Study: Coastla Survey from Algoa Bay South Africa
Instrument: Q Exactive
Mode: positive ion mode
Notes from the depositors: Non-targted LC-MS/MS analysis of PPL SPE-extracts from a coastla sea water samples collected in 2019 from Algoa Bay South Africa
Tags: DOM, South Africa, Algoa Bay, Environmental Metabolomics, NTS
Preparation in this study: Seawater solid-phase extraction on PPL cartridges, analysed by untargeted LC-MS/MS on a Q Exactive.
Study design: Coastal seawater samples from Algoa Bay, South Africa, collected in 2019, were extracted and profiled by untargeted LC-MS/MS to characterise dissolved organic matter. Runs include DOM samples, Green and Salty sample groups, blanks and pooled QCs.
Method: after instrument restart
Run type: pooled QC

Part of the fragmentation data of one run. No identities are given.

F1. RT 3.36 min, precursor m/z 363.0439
353.0589 100
335.0483 52
363.0433 45
208.0393 24
226.0500 8
180.0444 6
84.9601 6
317.0368 6
271.0853 4
289.0966 4
198.0551 3
231.9946 3
278.0114 2
285.0649 2

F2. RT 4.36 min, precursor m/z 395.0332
367.0383 100
385.0484 98
349.0247 11
370.0247 10
352.0142 6
80.9483 3
395.0350 3
231.9939 3
214.7864 3
357.9467 2
113.8403 2

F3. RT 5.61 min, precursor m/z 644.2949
268.0964 100
286.1070 52
314.1382 28

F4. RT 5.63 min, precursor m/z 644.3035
268.0965 100
286.1072 49
314.1384 29

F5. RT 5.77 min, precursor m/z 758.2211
299.0614 100
184.0730 75
359.0289 38
91.0578 33
167.0554 28
239.0948 27
149.0446 24
225.0423 18
415.0356 16
344.9757 16
429.0893 12
221.0839 11
281.0514 10
355.0711 9

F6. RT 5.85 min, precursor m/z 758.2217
299.0613 100
359.0281 39
167.0554 34
184.0732 33
91.0578 33
149.0448 25
239.0949 24
225.0425 20
344.9758 18
355.0698 16
281.0508 14
429.0884 11
221.0833 11
415.0364 10

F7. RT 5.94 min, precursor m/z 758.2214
299.0615 100
359.0281 36
167.0553 34
91.0578 34
239.0947 24
149.0448 23
225.0427 21
344.9761 17
281.0504 14
355.0696 14
415.0364 12
221.0842 11
285.0095 11
429.0879 11

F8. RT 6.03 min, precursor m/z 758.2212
299.0614 100
359.0280 36
91.0578 33
167.0553 31
239.0947 25
149.0448 22
225.0427 19
344.9760 16
281.0507 16
415.0364 14
355.0697 13
221.0841 11
429.0887 9
285.0095 9

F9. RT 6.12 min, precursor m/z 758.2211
299.0614 100
91.0578 36
359.0280 36
167.0553 33
149.0447 26
239.0947 24
225.0426 20
344.9760 18
281.0506 16
355.0695 13
415.0362 12
221.0840 12
285.0093 10
429.0883 10

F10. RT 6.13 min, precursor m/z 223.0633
223.0626 100
164.0816 19
163.1113 18
205.1219 15
209.0110 14
136.0868 13
114.1025 13
89.0605 11
145.1026 11
93.0708 10
107.0863 10

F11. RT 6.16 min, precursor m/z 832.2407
355.0690 100
299.0612 85
91.0578 58
239.0944 49
285.0085 32
167.0553 30
359.0267 29
221.0845 22
225.0433 21
149.0448 20
344.9760 17
418.9933 12
429.0884 10
281.0514 10

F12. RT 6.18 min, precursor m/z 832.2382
299.0614 100
355.0700 81
91.0579 56
239.0947 54
285.0100 46
359.0285 33
167.0557 31
221.0847 25
225.0425 23
149.0446 19
344.9760 17
268.9793 13
281.0513 11
418.9944 11

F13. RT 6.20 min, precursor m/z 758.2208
299.0614 100
359.0281 37
91.0578 32
167.0553 31
239.0947 24
149.0447 24
225.0427 20
281.0507 16
344.9761 16
355.0696 13
415.0363 13
221.0842 12
285.0094 11
429.0881 10

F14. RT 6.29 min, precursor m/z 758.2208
299.0614 100
359.0280 36
167.0553 26
91.0578 25
239.0948 23
149.0448 21
225.0427 19
355.0696 16
281.0506 15
415.0363 14
344.9760 14
429.0883 13
221.0842 12
285.0093 9

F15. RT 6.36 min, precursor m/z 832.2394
355.0695 100
299.0612 78
239.0948 50
91.0578 49
285.0091 42
167.0553 30
359.0279 25
221.0836 25
225.0431 23
149.0445 19
344.9753 17
281.0504 11
415.0381 10
268.9788 10

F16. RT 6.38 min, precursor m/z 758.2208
299.0614 100
359.0280 37
167.0553 32
91.0578 30
149.0447 24
239.0946 24
225.0426 19
344.9759 16
281.0507 16
355.0696 14
415.0361 14
429.0883 11
221.0842 11
285.0093 9

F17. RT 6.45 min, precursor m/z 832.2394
355.0696 100
299.0614 88
91.0579 56
239.0945 52
285.0091 39
167.0553 35
359.0285 28
221.0842 25
149.0449 20
225.0428 20
281.0496 16
344.9763 16
373.0793 14
418.9970 10

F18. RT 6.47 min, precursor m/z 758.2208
299.0613 100
359.0280 39
91.0578 32
167.0552 31
149.0447 24
239.0946 24
225.0426 19
344.9759 16
281.0505 16
355.0695 14
415.0362 13
221.0841 12
429.0882 11
285.0092 10

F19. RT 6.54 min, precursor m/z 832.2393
355.0697 100
299.0614 93
91.0578 53
239.0948 50
285.0094 42
167.0555 32
225.0426 26
221.0843 23
149.0449 23
359.0287 21
344.9760 17
268.9782 12
281.0508 12
418.9954 10

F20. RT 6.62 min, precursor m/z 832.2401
355.0697 100
299.0614 82
239.0948 46
91.0578 45
285.0094 33
359.0285 29
167.0553 28
225.0429 20
221.0840 18
415.0361 14
149.0442 13
281.0505 11
344.9766 11
373.0803 10

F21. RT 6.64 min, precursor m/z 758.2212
299.0615 100
359.0281 38
91.0578 31
167.0553 29
239.0948 24
149.0448 22
225.0428 19
344.9763 16
281.0507 15
355.0698 14
415.0365 14
429.0886 12
221.0842 11
285.0095 9

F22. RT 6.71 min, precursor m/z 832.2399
355.0695 100
299.0612 82
239.0947 48
91.0579 44
285.0097 38
167.0552 31
225.0429 24
359.0284 23
149.0447 22
221.0846 19
415.0385 13
268.9768 12
344.9755 12
373.0802 11

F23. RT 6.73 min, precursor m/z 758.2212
299.0615 100
359.0281 34
91.0578 33
167.0553 32
239.0946 24
149.0448 23
225.0426 20
344.9764 17
281.0504 15
415.0361 12
355.0696 12
221.0843 11
285.0093 11
429.0881 9

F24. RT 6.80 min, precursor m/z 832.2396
355.0697 100
299.0614 87
239.0945 56
91.0578 53
285.0094 37
167.0554 34
359.0281 27
225.0431 23
149.0449 20
221.0842 19
281.0508 14
344.9771 13
415.0367 11
418.9951 9

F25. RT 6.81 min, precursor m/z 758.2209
299.0614 100
359.0280 40
167.0553 35
91.0578 34
239.0946 25
149.0448 24
225.0428 19
344.9759 17
281.0504 15
355.0696 13
415.0363 13
221.0842 12
429.0880 9
285.0094 9

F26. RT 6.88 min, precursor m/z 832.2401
299.0613 100
355.0696 91
91.0578 73
239.0947 60
285.0093 52
167.0555 43
225.0426 31
149.0448 28
359.0277 24
344.9753 20
221.0842 19
281.0514 14
268.9775 11
415.0362 10

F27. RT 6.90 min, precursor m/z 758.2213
299.0614 100
359.0281 39
167.0554 34
91.0579 33
149.0446 23
239.0948 22
225.0424 21
344.9756 16
281.0504 15
355.0692 15
415.0369 15
429.0888 11
221.0840 10
285.0092 9

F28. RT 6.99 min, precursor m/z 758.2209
299.0613 100
359.0279 38
91.0578 32
167.0555 30
149.0447 25
239.0944 22
225.0426 18
344.9756 17
415.0365 15
355.0699 13
281.0508 12
285.0089 11
221.0844 11
429.0876 9

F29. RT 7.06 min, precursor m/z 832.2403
355.0695 100
299.0614 98
91.0578 64
239.0946 56
285.0094 44
167.0553 39
359.0277 30
225.0427 26
149.0449 24
221.0840 24
344.9766 17
281.0513 14
268.9794 13
373.0806 11

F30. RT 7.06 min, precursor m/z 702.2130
355.0697 100
91.0578 83
299.0615 76
359.0280 72
285.0094 69
223.0635 43
225.0428 37
429.0888 30
167.0555 25
371.1003 20
268.9782 19
149.0448 17
281.0506 11
341.0163 9

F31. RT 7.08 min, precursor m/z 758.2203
299.0615 100
359.0280 36
239.0948 35
167.0554 29
91.0579 28
225.0435 23
344.9754 20
149.0449 19
429.0889 15
355.0695 15
281.0508 14
221.0842 13
285.0100 12
415.0369 11

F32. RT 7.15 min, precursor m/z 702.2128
355.0695 100
91.0578 89
285.0097 76
299.0615 76
359.0284 74
223.0634 52
225.0431 37
371.1012 34
429.0881 34
167.0555 25
268.9769 19
149.0451 15
373.0799 13
341.0166 11

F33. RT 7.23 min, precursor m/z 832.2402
355.0697 100
299.0615 98
91.0578 65
239.0947 59
285.0093 47
167.0554 36
359.0280 32
225.0428 30
149.0447 24
221.0842 21
344.9761 19
281.0506 15
415.0364 12
268.9782 12

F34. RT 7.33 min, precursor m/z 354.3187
95.0163 100
93.0371 53
117.0732 50
131.0888 45
75.0268 41
79.0215 37
331.3026 36
77.0060 34
313.2937 31
135.0836 13
121.0683 10
147.0836 9
149.0986 9
107.0524 9

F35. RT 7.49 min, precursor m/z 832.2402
355.0697 100
299.0615 100
91.0579 64
239.0948 57
285.0094 48
167.0553 38
359.0282 31
225.0427 29
221.0844 26
149.0448 25
344.9759 20
281.0506 13
268.9780 13
415.0362 11

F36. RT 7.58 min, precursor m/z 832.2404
355.0698 100
299.0615 84
91.0579 52
239.0948 51
285.0095 34
167.0553 29
359.0283 23
225.0428 21
149.0448 20
221.0841 20
373.0802 15
344.9763 13
281.0506 12
415.0366 11

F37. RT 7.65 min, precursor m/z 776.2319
355.0696 100
299.0613 96
91.0578 67
285.0095 65
359.0280 59
223.0632 35
225.0423 30
167.0552 26
429.0897 24
371.1007 23
149.0450 22
268.9780 21
281.0513 13
373.0801 12

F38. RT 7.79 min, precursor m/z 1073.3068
91.0578 100
299.0616 73
355.0694 71
359.0277 70
285.0095 66
356.0717 38
225.0431 28
360.0301 27
300.0627 26
167.0549 25
268.9789 25
286.0100 20
149.0449 18
371.1015 12

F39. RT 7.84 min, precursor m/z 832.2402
299.0614 100
355.0697 100
91.0578 71
239.0947 52
285.0094 51
167.0554 36
225.0428 28
359.0282 28
149.0448 24
221.0842 24
344.9763 16
281.0507 13
268.9785 13
418.9942 10

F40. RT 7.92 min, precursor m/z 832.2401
355.0696 100
299.0615 89
91.0578 58
239.0947 51
285.0092 43
167.0553 36
359.0281 29
225.0426 23
149.0446 21
221.0839 20
344.9765 14
415.0366 12
268.9780 11
281.0502 11

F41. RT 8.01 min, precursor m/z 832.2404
299.0615 100
355.0697 94
91.0578 60
239.0946 50
285.0096 45
167.0554 36
359.0284 29
225.0423 29
149.0450 25
221.0840 22
344.9761 19
281.0503 13
268.9786 13
418.9933 11
